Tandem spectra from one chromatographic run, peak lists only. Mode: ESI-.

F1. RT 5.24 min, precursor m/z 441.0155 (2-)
# m/z	Abundance
441.0161	1.000
217.1543	0.081
96.9593	0.059
217.1785	0.056
60.6959	0.053
178.6635	0.044
462.2464	0.040
300.0566	0.038
64.5402	0.038
444.1234	0.034
51.8611	0.033
53.7965	0.031

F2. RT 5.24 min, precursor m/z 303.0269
# m/z	Abundance
257.0213	1.000
282.9812	0.338
217.1611	0.336
216.9897	0.235
262.9938	0.144
214.9924	0.119
120.9891	0.096
71.9711	0.096
166.9909	0.093
289.0020	0.083
63.9886	0.080

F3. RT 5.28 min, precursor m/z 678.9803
# m/z	Abundance
166.9918	1.000
215.3248	0.554
215.2981	0.539
60.8575	0.323
527.8681	0.159
94.1638	0.155
119.4337	0.150
119.1785	0.143
291.5337	0.143
88.7840	0.136
86.4645	0.133
71.4950	0.132
102.1965	0.117

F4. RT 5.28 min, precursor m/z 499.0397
# m/z	Abundance
214.9450	1.000
453.0318	0.857
60.9373	0.247
213.0132	0.201
93.9954	0.121
71.9453	0.113
130.9460	0.111

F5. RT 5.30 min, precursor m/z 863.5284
# m/z	Abundance
213.0143	1.000
302.1903	0.903
60.9804	0.875
237.2458	0.508
461.1109	0.505
277.1245	0.418

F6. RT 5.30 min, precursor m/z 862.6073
# m/z	Abundance
213.0141	1.000
60.9796	0.563
60.9765	0.560
839.4952	0.529
347.0111	0.504
485.1096	0.434
348.3833	0.424
491.0125	0.412
71.0619	0.393

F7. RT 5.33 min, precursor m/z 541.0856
# m/z	Abundance
497.0958	1.000
213.0138	0.819
217.0545	0.334
195.0230	0.167
182.1584	0.083
362.6712	0.081
147.1843	0.080
97.0212	0.074

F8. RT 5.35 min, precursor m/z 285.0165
# m/z	Abundance
257.0215	1.000
264.9906	0.220
216.9892	0.160
244.9833	0.156

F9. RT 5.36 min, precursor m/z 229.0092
# m/z	Abundance
229.0092	1.000

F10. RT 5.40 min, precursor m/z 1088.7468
# m/z	Abundance
197.1292	1.000
143.1185	0.668
155.0819	0.632
186.1246	0.516
256.2008	0.457
1088.7477	0.428
893.6260	0.390
299.2074	0.333
685.1770	0.318
667.0422	0.314
542.0322	0.304
357.7356	0.271
510.7846	0.270
86.0054	0.266

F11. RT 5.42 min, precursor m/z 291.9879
# m/z	Abundance
228.0250	1.000
291.9873	0.890
217.1721	0.057
77.9642	0.028
286.2828	0.020
223.1049	0.018
78.9348	0.016

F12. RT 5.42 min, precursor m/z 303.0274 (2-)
# m/z	Abundance
257.0217	1.000
217.1596	0.339
282.9820	0.319
216.9888	0.262
262.9928	0.191
254.9854	0.136
60.6946	0.122
60.6915	0.111
146.3592	0.104
75.0838	0.100
261.0519	0.100
142.0866	0.099
282.9482	0.097
57.0509	0.089

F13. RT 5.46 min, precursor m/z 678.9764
# m/z	Abundance
166.9918	1.000
60.9790	0.341
537.9719	0.284
461.4373	0.216
174.8588	0.203

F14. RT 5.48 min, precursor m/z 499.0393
# m/z	Abundance
214.9443	1.000
453.0343	0.911
125.0959	0.327
60.9382	0.248
255.2330	0.171
459.2865	0.106
406.1436	0.104

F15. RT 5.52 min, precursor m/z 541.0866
# m/z	Abundance
497.0966	1.000
213.0142	0.489
195.0248	0.050
191.1349	0.044
222.2230	0.041
54.0207	0.039
307.2311	0.038

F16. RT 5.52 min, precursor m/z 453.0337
# m/z	Abundance
453.0341	1.000
213.0139	0.507
143.0105	0.222
217.0583	0.167
274.1196	0.058
56.9443	0.054
424.1669	0.052
151.8132	0.051
103.8696	0.046
275.1456	0.046
51.0256	0.045

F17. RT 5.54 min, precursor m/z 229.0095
# m/z	Abundance
229.0094	1.000

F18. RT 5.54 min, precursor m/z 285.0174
# m/z	Abundance
257.0219	1.000
264.9907	0.260
244.9850	0.233
60.9881	0.116
216.9888	0.096
178.9928	0.072
117.0522	0.065
60.9848	0.062

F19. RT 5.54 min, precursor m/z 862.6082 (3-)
# m/z	Abundance
863.0684	1.000
862.0714	0.295

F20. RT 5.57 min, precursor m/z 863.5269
# m/z	Abundance
213.0136	1.000
767.4615	0.405
387.0282	0.364
126.9251	0.354
87.0619	0.333

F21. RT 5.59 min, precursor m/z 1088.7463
# m/z	Abundance
197.1283	1.000
302.2352	0.881
155.0818	0.727
143.1179	0.663
186.1236	0.522
256.2021	0.517
1088.7430	0.427
893.6191	0.404
508.3510	0.333
188.9150	0.303
947.1548	0.295
101.0710	0.274
471.5085	0.270
627.9040	0.254

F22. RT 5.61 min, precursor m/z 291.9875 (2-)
# m/z	Abundance
228.0250	1.000
291.9873	0.982
217.1636	0.075
60.6950	0.027
190.1257	0.020
91.7116	0.020
195.1391	0.020
173.6629	0.017
79.8917	0.017

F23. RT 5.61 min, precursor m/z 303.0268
# m/z	Abundance
257.0216	1.000
217.1581	0.479
282.9808	0.315
216.9890	0.243
254.9854	0.175
292.0504	0.118
115.0930	0.108
150.9056	0.107
105.8825	0.098
97.9098	0.098

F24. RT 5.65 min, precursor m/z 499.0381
# m/z	Abundance
453.0326	1.000
125.0956	0.142
213.0149	0.138
451.3464	0.127
61.8889	0.111
182.9925	0.100

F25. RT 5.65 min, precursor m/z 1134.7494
# m/z	Abundance
104.5905	1.000
133.8190	0.866
178.8796	0.841
106.2469	0.812
137.0839	0.805
79.7455	0.738

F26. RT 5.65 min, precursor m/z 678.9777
# m/z	Abundance
166.9917	1.000
60.9791	0.476
57.2242	0.301
52.2104	0.276
618.5191	0.271
294.4695	0.242
57.6078	0.227
59.3641	0.218

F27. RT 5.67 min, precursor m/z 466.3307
# m/z	Abundance
466.3300	1.000
78.9579	0.735
140.0109	0.403
405.2777	0.276
68.9942	0.078
63.8967	0.066
208.0091	0.064
260.9761	0.063
331.7673	0.062
121.1074	0.059
149.9799	0.058
298.2504	0.058
96.9587	0.058
218.0086	0.056

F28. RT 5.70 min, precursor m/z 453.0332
# m/z	Abundance
453.0345	1.000
213.0134	0.468
215.0982	0.392
143.0104	0.229
60.8966	0.104
239.0102	0.091
65.9369	0.049
56.9161	0.045

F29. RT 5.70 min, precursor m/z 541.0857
# m/z	Abundance
497.0964	1.000
213.0141	0.767
215.1075	0.334
215.0810	0.280
60.8955	0.123
195.0226	0.085
505.0825	0.084
478.4889	0.080
238.0893	0.074

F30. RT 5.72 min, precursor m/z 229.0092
# m/z	Abundance
229.0091	1.000

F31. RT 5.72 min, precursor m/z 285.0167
# m/z	Abundance
257.0214	1.000
264.9901	0.274
244.9832	0.225
216.9881	0.155
81.9382	0.075
210.0807	0.069
178.9923	0.068

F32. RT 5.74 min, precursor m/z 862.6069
# m/z	Abundance
213.0148	1.000
302.1921	0.779
60.9793	0.689
60.9761	0.490
301.9902	0.442
199.1617	0.420
114.9352	0.409
109.0471	0.388

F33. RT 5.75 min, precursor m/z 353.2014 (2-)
# m/z	Abundance
353.2007	1.000
96.9591	0.350
216.5009	0.221
266.9860	0.073
332.9802	0.049
218.7076	0.048
51.6951	0.047
60.7343	0.046
166.2997	0.044
60.7311	0.044
142.4527	0.041
60.1082	0.041

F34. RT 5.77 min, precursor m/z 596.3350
# m/z	Abundance
214.8624	1.000
214.9015	0.964
60.9836	0.898
596.3381	0.704
122.0317	0.663
174.0266	0.646
362.1787	0.630
104.1027	0.595
238.7545	0.594
141.0132	0.591
368.7783	0.582
414.7231	0.541

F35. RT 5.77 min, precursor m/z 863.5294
# m/z	Abundance
213.0140	1.000
60.9777	0.699
435.0270	0.444

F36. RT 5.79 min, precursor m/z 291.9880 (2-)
# m/z	Abundance
228.0253	1.000
291.9876	0.966
217.1747	0.039
77.9647	0.022
60.6937	0.019
198.0881	0.018
76.9767	0.017
149.6142	0.016
52.8109	0.015
50.9032	0.015
82.0899	0.015

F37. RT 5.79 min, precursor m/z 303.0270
# m/z	Abundance
257.0216	1.000
282.9823	0.437
216.9891	0.318
79.9560	0.161
262.9940	0.161
189.8898	0.116
94.9501	0.112
298.8922	0.109

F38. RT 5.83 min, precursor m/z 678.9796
# m/z	Abundance
166.9913	1.000
367.0492	0.257
99.9449	0.255
296.0445	0.228

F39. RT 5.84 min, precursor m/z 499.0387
# m/z	Abundance
453.0334	1.000
213.0148	0.164
255.0885	0.150
458.9886	0.129

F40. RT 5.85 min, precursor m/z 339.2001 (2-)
# m/z	Abundance
339.2000	1.000
183.0111	0.081
216.2157	0.074
278.9864	0.050
318.9807	0.046
290.9853	0.038
298.9904	0.026
302.1971	0.019
60.7550	0.019
102.9478	0.018
236.4265	0.018
146.9373	0.017
60.7580	0.017
75.4114	0.015

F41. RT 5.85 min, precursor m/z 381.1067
# m/z	Abundance
381.1070	1.000
126.8800	0.660
216.2087	0.395
340.9860	0.267
96.9588	0.234
125.8720	0.190
360.9909	0.161
267.2779	0.106
54.9824	0.087

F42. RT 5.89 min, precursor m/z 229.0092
# m/z	Abundance
229.0092	1.000
215.1017	0.006

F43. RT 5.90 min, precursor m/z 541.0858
# m/z	Abundance
497.0966	1.000
213.0141	0.784
215.0926	0.625
60.8934	0.144
195.0243	0.135
61.9154	0.087
421.0811	0.087
360.8631	0.081
300.9686	0.080

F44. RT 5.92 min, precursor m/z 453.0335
# m/z	Abundance
453.0349	1.000
213.0136	0.479
143.0100	0.211
77.8832	0.052

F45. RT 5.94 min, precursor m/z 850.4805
# m/z	Abundance
596.3309	1.000
325.9599	0.833
560.3127	0.782
302.2347	0.782
110.8567	0.726
726.7186	0.709
279.9716	0.707
703.2766	0.695
236.1457	0.660
221.7613	0.658
61.0771	0.655
78.0664	0.619

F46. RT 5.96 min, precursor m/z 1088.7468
# m/z	Abundance
214.8991	1.000
197.1284	0.403
186.1244	0.302
1088.7507	0.268
155.0818	0.241
143.1175	0.210
256.2038	0.159
956.2065	0.132
343.2127	0.129
335.3731	0.120
768.8328	0.120
101.0709	0.120
231.8020	0.119
135.9180	0.117

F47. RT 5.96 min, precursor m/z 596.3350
# m/z	Abundance
596.3347	1.000
407.1705	0.695
187.0228	0.690
221.1547	0.548
220.1463	0.332
311.2971	0.300
302.2378	0.257
362.1719	0.243
60.9848	0.238
155.0327	0.221
276.1613	0.158
593.1813	0.143
142.1812	0.119
230.8099	0.115

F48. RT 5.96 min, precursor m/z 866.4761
# m/z	Abundance
216.0684	1.000
216.0425	0.504
302.1928	0.356
633.8458	0.290
239.1510	0.254
322.0890	0.215

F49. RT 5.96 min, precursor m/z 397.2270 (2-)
# m/z	Abundance
397.2269	1.000
96.9588	0.344
216.0417	0.273
60.7688	0.105
356.9764	0.086
208.1256	0.058
222.9569	0.057
199.1069	0.053
79.1325	0.052
52.3082	0.051
205.9578	0.051
58.6148	0.049
62.0647	0.048
84.7100	0.048

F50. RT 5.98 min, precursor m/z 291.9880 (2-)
# m/z	Abundance
228.0254	1.000
291.9876	0.995
215.6887	0.095
60.8069	0.025
77.9645	0.024
220.2173	0.015
100.0702	0.015
79.1615	0.013
61.2569	0.013

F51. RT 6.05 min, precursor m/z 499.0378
# m/z	Abundance
453.0335	1.000
302.2314	0.214
60.9824	0.213
213.0140	0.171
142.9712	0.131
280.2680	0.106
53.9312	0.098

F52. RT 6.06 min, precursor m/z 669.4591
# m/z	Abundance
125.0958	1.000
187.0969	0.808
60.9804	0.609
255.2313	0.497
60.9832	0.490
118.9688	0.450

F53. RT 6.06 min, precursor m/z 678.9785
# m/z	Abundance
166.9916	1.000
60.9792	0.449
51.5350	0.245
165.4919	0.243
106.7652	0.242
86.4891	0.236
60.7456	0.225
83.5917	0.205

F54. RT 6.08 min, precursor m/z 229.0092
# m/z	Abundance
229.0091	1.000

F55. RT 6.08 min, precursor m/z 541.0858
# m/z	Abundance
497.0969	1.000
213.0141	0.751
215.0932	0.610
60.8944	0.164
195.0248	0.121
527.2168	0.074
100.8501	0.072
361.3066	0.071

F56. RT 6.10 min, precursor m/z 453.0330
# m/z	Abundance
453.0350	1.000
213.0135	0.500
215.1386	0.474
143.0106	0.221
60.8878	0.104
92.9944	0.081
411.7899	0.079
239.0127	0.074
383.0352	0.073
60.8909	0.062
349.2350	0.061
113.9120	0.059
100.9912	0.057

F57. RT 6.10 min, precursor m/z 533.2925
# m/z	Abundance
465.3036	1.000
96.9593	0.667
217.1700	0.391
167.1707	0.104
302.2317	0.094
63.9436	0.090
272.0736	0.088
132.0791	0.084

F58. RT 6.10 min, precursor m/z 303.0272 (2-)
# m/z	Abundance
257.0210	1.000
282.9813	0.356
216.9882	0.288
218.8475	0.284
254.9866	0.244
262.9938	0.203
60.6292	0.137
277.7224	0.099
66.6856	0.094
89.5799	0.091
95.1513	0.087
87.5778	0.080

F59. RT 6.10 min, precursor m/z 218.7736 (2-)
# m/z	Abundance
198.9819	1.000
198.9992	0.901
170.9866	0.700
178.9921	0.514
190.9903	0.432
132.9894	0.405
154.9914	0.380
160.8414	0.364
60.6282	0.307
97.8829	0.241
116.9972	0.218
109.4773	0.196
142.7633	0.196
104.6344	0.190

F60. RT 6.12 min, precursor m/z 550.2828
# m/z	Abundance
96.9590	1.000
215.0601	0.936
465.3016	0.848
60.9048	0.250
386.9826	0.151
169.9445	0.128
157.9166	0.126
396.7402	0.120
86.1043	0.118
87.9974	0.116

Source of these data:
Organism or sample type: Mus musculus
MS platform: Thermo Q Exactive HF-X Orbitrap
Sample: genotype: p53 K316P mutant; material: liver; extract: water/methanol/MTBE liquid-liquid partition; strain: C57BL/6J; method: reversed phase C18 lipidomics, positive/negative switching; experimental factor(s): p53 K316P m/m
Title: p53 K316P mutation results in increased liver triglyceride levels and increased rates of de novo lipogenesis.
